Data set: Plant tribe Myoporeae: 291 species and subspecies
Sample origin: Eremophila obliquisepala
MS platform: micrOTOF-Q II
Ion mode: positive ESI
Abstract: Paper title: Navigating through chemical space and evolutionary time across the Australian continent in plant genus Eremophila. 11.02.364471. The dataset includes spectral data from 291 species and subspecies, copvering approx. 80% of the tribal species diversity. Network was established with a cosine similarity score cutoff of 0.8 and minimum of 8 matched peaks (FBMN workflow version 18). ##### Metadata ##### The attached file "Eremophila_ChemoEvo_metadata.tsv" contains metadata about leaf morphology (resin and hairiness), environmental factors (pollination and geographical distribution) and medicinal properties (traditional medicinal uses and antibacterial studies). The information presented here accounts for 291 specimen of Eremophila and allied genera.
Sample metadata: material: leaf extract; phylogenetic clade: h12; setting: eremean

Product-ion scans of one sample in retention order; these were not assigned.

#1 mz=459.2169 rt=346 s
- dominant: 149.0958
- minor: 167.1071 293.1374 311.1478
- trace: 85.0256 93.0694 97.0294 109.0263 111.0476 113.0594 121.1046 127.0349 145.0516 147.0476 147.1304 150.0987 163.0718 168.1072 177.0544 223.0233 311.2327 312.1635 321.0870 347.1741

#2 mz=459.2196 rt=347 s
- dominant: 149.0959
- minor: 150.0985 167.1072 311.1482
- trace: 67.0538 81.0698 93.0700 94.0706 95.0865 97.0294 109.0303 113.0565 121.0992 127.0412 131.0776 145.0463 168.1138 177.0542 293.1408 294.1423 312.1680

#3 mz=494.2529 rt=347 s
- dominant: 149.0966 311.1478
- major: 167.1065 329.1622
- minor: 168.1062 293.1410 312.1477
- trace: 71.0510 81.0724 93.0667 111.0422 121.0994 127.0367 131.0682 132.0802 139.1317 150.1014 156.0729 159.0644 313.1518 330.1606 331.1597

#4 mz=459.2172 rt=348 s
- dominant: 149.0964
- minor: 150.0984 167.1067 293.1358 311.1466
- trace: 81.0338 85.0274 93.0716 109.0261 111.0426 113.0602 121.0991 127.0382 131.0710 145.0503 168.1134 177.0552 294.1422 312.1454

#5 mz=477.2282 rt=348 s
- dominant: 149.0971
- major: 167.1074 311.1511
- minor: 81.0693 121.1032 150.0983 163.0381 329.1591
- trace: 82.0724 85.0295 93.0735 105.0674 111.0488 113.0651 121.1601 127.0355 145.0497 151.0990 164.0448 168.0996 168.1583 293.1393 312.1560 325.0878 325.1358 330.1596

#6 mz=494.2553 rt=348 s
- dominant: 149.0962 311.1497
- major: 167.1076 329.1595
- minor: 150.0986 293.1351 312.1506
- trace: 81.0700 93.0780 95.0920 101.0614 113.0599 121.1087 127.0346 131.0701 145.0527 168.1114 181.0852 275.1230 293.2023 293.3096 294.1429 313.1832 330.1669

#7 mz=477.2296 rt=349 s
- dominant: 149.0953
- major: 167.1066 311.1474
- minor: 121.0997 163.0415 293.1388 329.1640
- trace: 81.0691 85.0271 93.0694 111.0442 113.0660 127.0410 131.0700 139.1134 145.0475 150.1002 168.1095 177.0527 185.1387 294.1393 312.1470 312.1861 325.0911 330.1564 376.4471

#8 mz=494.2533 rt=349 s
- dominant: 149.0971 311.1493
- major: 167.1057 329.1574
- minor: 81.0668 150.1035 293.1434 312.1500
- trace: 79.0534 105.0350 111.0447 121.0996 127.0419 131.0694 133.0432 139.1108 150.1545 168.1154 181.0706 209.1151 218.0074 267.1447 275.1248 313.1494 330.1599

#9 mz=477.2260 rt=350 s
- dominant: 149.0947
- major: 167.1064 311.1481
- minor: 81.0701 150.0995 163.0392 293.1434 329.1588
- trace: 85.0298 93.0709 95.0879 109.0287 111.0480 121.0970 127.0358 131.0918 139.1120 168.1026 184.1155 213.0778 255.1323 275.1478 294.1301 310.8940 312.1654 317.0614 325.0919 330.1508

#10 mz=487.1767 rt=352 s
- dominant: 177.0551
- minor: 178.0576 339.1080
- trace: 113.0582 145.0274 195.0650 321.0987 340.1103

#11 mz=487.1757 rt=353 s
- dominant: 177.0547
- minor: 178.0586 339.1099
- trace: 145.0292 195.0687 321.0987 340.1151

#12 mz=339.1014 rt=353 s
- dominant: 177.0553
- minor: 145.0274 178.0562
- trace: 69.0340 81.0323 97.0302 109.0323 117.0362 127.0406 146.0317 149.0573

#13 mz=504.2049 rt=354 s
- dominant: 177.0545
- minor: 178.0573 339.1096
- trace: 85.0274 145.0292 145.0573 177.1281 195.0617 279.1358 321.0897 322.1147 340.1179

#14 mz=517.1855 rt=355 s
- dominant: 207.0644
- minor: 208.0696 369.1155
- trace: 147.0441 175.0449 291.1194 351.1027

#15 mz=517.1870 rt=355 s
- dominant: 207.0660
- minor: 208.0695 369.1259
- trace: 113.0561 127.0355 175.0409 177.0621 225.0673 225.0974 315.0748 321.0744 351.1068 352.1083 370.1201

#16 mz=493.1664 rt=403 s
- dominant: 177.0547
- minor: 149.0935 178.0591 339.1044
- trace: 121.0996 145.0322 168.1195 275.2235 303.0195 311.1509 312.1487 317.0798 333.1459 340.1051

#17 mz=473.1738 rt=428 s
- dominant: 149.0954
- minor: 121.1195 150.0958 163.0351 293.1391
- trace: 97.0307 109.0323 112.0437 121.0973 127.0380 137.0945 167.1080 175.1475 177.0523 217.1445 251.1491 272.1028 306.1163 319.1296 408.8624

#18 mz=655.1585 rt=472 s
- dominant: 317.0645
- minor: 177.0536 318.0709
- trace: 311.1486 315.1934 319.1232 321.0762 331.0909 338.1808 339.1261 352.2755

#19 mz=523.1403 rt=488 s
- dominant: 361.0914
- minor: 362.1006 523.1448
- trace: 81.0684 86.1046 121.1005 149.1264 307.2595 451.2800 521.2755

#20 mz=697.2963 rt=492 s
- dominant: 177.0553
- major: 291.0877
- minor: 97.0255 167.0378 219.1018 339.1008
- trace: 178.0581 189.0914 195.0631 227.1581 245.0700 291.2198 292.0956 309.0934 355.1301 395.1595

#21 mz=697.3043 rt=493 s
- dominant: 177.0547
- major: 291.0882
- minor: 167.0334 292.0904 309.1285 339.1217
- trace: 97.0296 153.1259 178.0558 195.0672 209.1579 219.1003 227.1621 285.1775 326.1641 340.1183 471.1246 482.5037

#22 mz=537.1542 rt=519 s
- dominant: 375.1072
- minor: 376.1181
- trace: 375.2040 403.1618

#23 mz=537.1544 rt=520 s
- dominant: 375.1078 537.1609
- minor: 376.1071
- trace: 117.0875 283.0912 304.0930 359.0722 376.2219 417.1204 472.0229

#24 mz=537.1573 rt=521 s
- dominant: 375.1065 537.1612
- minor: 376.1126
- trace: 71.0505 360.1245 375.2549 377.1239 417.1199

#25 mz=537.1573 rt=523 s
- dominant: 375.1099 537.1625
- minor: 376.1197
- trace: 127.0389 195.0723 377.1117 417.1190 418.1492 418.6694 470.4998 526.6197

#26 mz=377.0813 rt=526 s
- dominant: 375.1116
- major: 319.0443 344.0541 361.0541 362.0670
- minor: 107.0821 109.0986 147.0793 159.0781 219.1420 239.1571 312.0427 327.0561 342.0752 343.0841 345.0656 347.0453 348.0377 359.1162 360.0746

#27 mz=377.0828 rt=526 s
- dominant: 375.1074
- major: 344.0587 345.0653 359.0730 360.0809 362.0644
- minor: 69.0742 95.0840 135.0774 135.1589 145.0987 175.1021 287.0759 299.0446 314.0648 316.0996 319.0531 327.0469 330.0645 341.0649 342.0752 343.1389 346.0595 347.0418 347.0929 361.0536 361.0841 363.0753

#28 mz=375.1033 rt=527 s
- dominant: 375.1053
- major: 345.0582
- minor: 341.0686 342.0775 344.0504 359.0756 360.0829 362.0677
- trace: 105.0989 109.0980 119.0927 159.1161 164.0463 193.0800 195.0356 229.0677 271.0753 285.0961 313.0691 314.0762 315.0856 319.0391 327.0494 343.0873 345.1643 346.0591 347.0399 361.0738

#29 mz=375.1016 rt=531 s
- dominant: 375.1053
- major: 345.0645
- minor: 341.0655 342.0733 346.0617 359.0802 360.0956 361.0799 362.0596
- trace: 166.0963 256.0658 265.1597 295.0830 299.0515 315.0992 327.0568 343.0770 344.0521 346.1095 347.0531 362.1831

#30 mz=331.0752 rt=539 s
- dominant: 331.0787
- major: 298.0429 316.0540
- minor: 135.0837 145.1037 183.1143 189.1013 270.0557
- trace: 69.0680 80.0791 95.0852 107.0868 117.0668 119.0849 131.0838 133.1017 143.0856 149.0618 157.0969 163.0774 168.1233 215.1739 224.1187 241.2009 255.1467 269.1984 287.2049 317.0610

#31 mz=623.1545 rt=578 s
- dominant: 375.1085
- major: 623.1608
- minor: 376.1151
- trace: 135.0747 185.1330 219.1379 579.1737

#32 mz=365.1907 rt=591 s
- dominant: 301.1784 329.1773
- major: 302.1851 311.1642
- minor: 163.1483 203.1092 225.1232 283.1660 285.1767 293.1721 312.1649 330.1773 347.1883
- trace: 111.0806 123.0787 125.1035 173.0891 175.1052 187.0719 201.1525 227.1314 267.1768 269.1862 271.1350 284.1781 284.3441 313.1741 319.1763

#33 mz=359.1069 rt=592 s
- dominant: 329.0666
- major: 325.0700 326.0791 343.0805 344.0858
- minor: 81.0676 95.0906 121.1063 143.0869 149.1358 157.1020 183.1133 197.1358 243.1399 243.2113 253.1937 269.0865 271.2066 281.1913 297.0718 298.0794 299.2004 330.0758 330.1275 344.1982
- trace: 119.0779 234.1562 261.1468

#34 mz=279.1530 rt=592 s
- dominant: 173.1323
- major: 105.0679 155.0837 197.1327 215.1415
- minor: 81.0692 93.0704 95.0854 119.0843 131.0887 157.1000 169.1050 171.1185 172.1136 174.1358 187.1512 233.1478
- trace: 91.0552 95.0465 117.0650 129.0708 133.1025 145.0977 198.1373 201.1237 203.1603 219.1341 243.1331

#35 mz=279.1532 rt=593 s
- dominant: 173.1340
- major: 105.0708 155.0852 197.1301
- minor: 117.0672 119.0839 131.0828 133.0990 145.1020 169.1089 171.1179 174.1343 187.1474 215.1454 233.1493
- trace: 91.0553 95.0841 107.0845 156.0872 157.0969 159.1145 170.0964 182.1174 183.1148 192.0972 216.1502 219.1382 225.2097

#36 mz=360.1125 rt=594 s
- dominant: 329.0688
- major: 325.0719 326.0792 343.0803 344.0891
- minor: 253.1989 271.2026 297.0744 298.0796 299.1993 315.0812 327.0802 330.0716 345.0922
- trace: 143.0864 155.0878 157.1025 183.1160 197.1339 211.1469 225.1232 243.1335 268.0799 283.0673 299.0871 300.2067 309.0739 311.0581

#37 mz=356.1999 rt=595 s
- dominant: 325.0729 326.0775 329.0660
- major: 173.1346 197.1347 215.1438 233.1508 243.1363 261.1473 343.0791 344.0881
- minor: 121.0267 145.1013 174.1339 199.1428 225.1232 234.1922 253.1911 297.0751 298.0831 299.1998 301.0652
- trace: 119.0854 155.0849 187.1449 262.1424 283.0602 311.0548

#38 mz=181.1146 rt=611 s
- dominant: 93.0700 107.0855 135.1177
- major: 81.0679 95.0865 121.1002
- minor: 69.0689 77.0387 79.0517 91.0567 105.0689 111.0785 119.0828 121.0675 145.0985
- trace: 69.0269 70.0702 107.0441 108.0896 109.0808 111.0434 123.0789 126.9830 130.0756 136.1200 139.0786 139.0999 163.1131

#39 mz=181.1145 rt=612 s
- dominant: 107.0856
- major: 91.0537 93.0705 121.1021 135.1177
- minor: 69.0698 77.0388 79.0544 81.0690 95.0862 97.0660 105.0704 119.0855 120.0918 121.0635 145.1018 163.1142
- trace: 67.0583 80.0554 83.0487 83.0827 95.0466 108.0887 109.1056 119.0586 125.0579 130.0791 139.0755

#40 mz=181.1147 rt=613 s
- dominant: 93.0691 107.0857
- major: 121.1023 135.1152
- minor: 67.0564 69.0680 77.0379 79.0546 81.0689 91.0536 95.0477 95.0846 105.0720 109.0986 119.0858 121.0659 145.1022 163.1119
- trace: 69.0345 83.0832 94.0730 97.0663 108.0905 111.0454 111.0805 120.0908 130.0770 139.0736

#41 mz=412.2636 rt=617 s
- dominant: 271.2084 299.2043
- major: 197.1366 215.1422 253.1950 261.1485 272.2101 317.2082
- minor: 107.0812 109.0997 145.1095 147.0821 161.0965 171.1160 175.1124 187.1173 187.1471 189.1241 199.1471 201.1216 201.1601 216.1468 225.1311 231.1303 243.1401 254.2053 281.1871 300.2122

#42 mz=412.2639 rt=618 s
- dominant: 271.2054 299.1998
- major: 215.1462 300.2016 317.2139
- minor: 109.1025 135.0816 143.0849 147.0820 161.0951 163.1142 175.1183 187.1464 189.1246 197.1319 199.1455 209.1324 243.1345 253.1949 261.1479 272.2105 281.1917
- trace: 121.0639 189.0930 201.1288 216.1581 243.2057 262.1500

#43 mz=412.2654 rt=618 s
- dominant: 271.2044 299.1998
- major: 215.1445 253.1957 272.2078 317.2117
- minor: 143.0827 161.0967 175.1143 187.1494 197.1318 199.1454 203.1428 216.1419 229.1961 243.1341 261.1522 281.1924 300.2070 318.2201
- trace: 109.1017 131.0871 147.0798 159.1133 171.1141 225.1273 231.1364 243.2073

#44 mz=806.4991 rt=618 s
- dominant: 317.2124
- major: 299.2008 412.2678
- minor: 300.2072 318.2190 359.2256 377.2384 394.2556
- trace: 137.1353 223.1227 243.1353 261.1411 271.2111 281.1833 317.3136 319.2158 341.2151 360.2747 395.2723 411.1096 412.4753 413.2856 417.2301 418.2263 455.3036 455.4084

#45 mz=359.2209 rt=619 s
- dominant: 328.0568 345.0557 346.0684
- major: 303.0482 331.0455
- minor: 157.0992 199.1432 215.1419 243.1582 253.1959 271.2148 281.1884 297.0389 299.2001 300.0611 311.0539 328.1257
- trace: 95.0865 145.1071 159.0782 211.1449 225.1313 263.1760 275.0536 317.2040 329.0636 329.1354 332.1020

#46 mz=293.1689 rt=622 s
- dominant: 229.1587
- major: 105.0694 131.0860 133.1023 155.0844 211.1498
- minor: 81.0689 83.0500 91.0551 93.0727 95.0839 101.0614 107.0876 119.0848 145.1006 147.1179 151.0785 159.1151 169.1003 183.1147 185.1349 187.1491 201.1263 201.1640 230.1624 247.1683
- trace: 173.0968 212.1497

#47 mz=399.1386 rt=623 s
- dominant: 151.0750
- minor: 165.0525 179.0297 203.0705 369.1275
- trace: 152.0826 173.0574 180.0299 181.0849 213.1396 231.0626 233.0788 243.1507 301.1839 338.1237 370.1483

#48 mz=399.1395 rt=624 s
- dominant: 151.0755
- minor: 152.0776 165.0517 179.0371
- trace: 95.0826 151.1276 157.0973 169.0963 173.0668 180.1417 183.1240 229.1590 231.0641 245.1709 261.1763 345.2186 369.1355 369.1788 370.1780

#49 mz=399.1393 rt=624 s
- dominant: 151.0750
- minor: 152.0753 165.0535 179.0329 369.1347
- trace: 156.1056 169.1006 173.0571 233.0834 239.1929 243.1762 303.1935 304.1973 320.1153 399.1392

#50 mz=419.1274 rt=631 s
- dominant: 389.0890
- major: 179.0372 403.0952 404.1195
- minor: 78.0446 121.1444 125.0969 141.1135 154.0763 197.0516 230.1187 231.0630 249.0301 323.0818 327.1438 343.0809 358.1286 372.0643 386.0836 387.0929 390.0760 391.0877 392.1091 403.9615 405.1560 406.1021

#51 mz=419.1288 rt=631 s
- dominant: 419.1338
- minor: 389.0850 403.1024 404.1075
- trace: 111.0557 151.1244 159.1084 161.1276 165.0654 203.0782 231.0804 279.1466 343.0796 355.0672 356.0500 371.0727 373.1113 385.0932 386.1143 387.1009 390.0938 405.1095 405.1512 406.1369
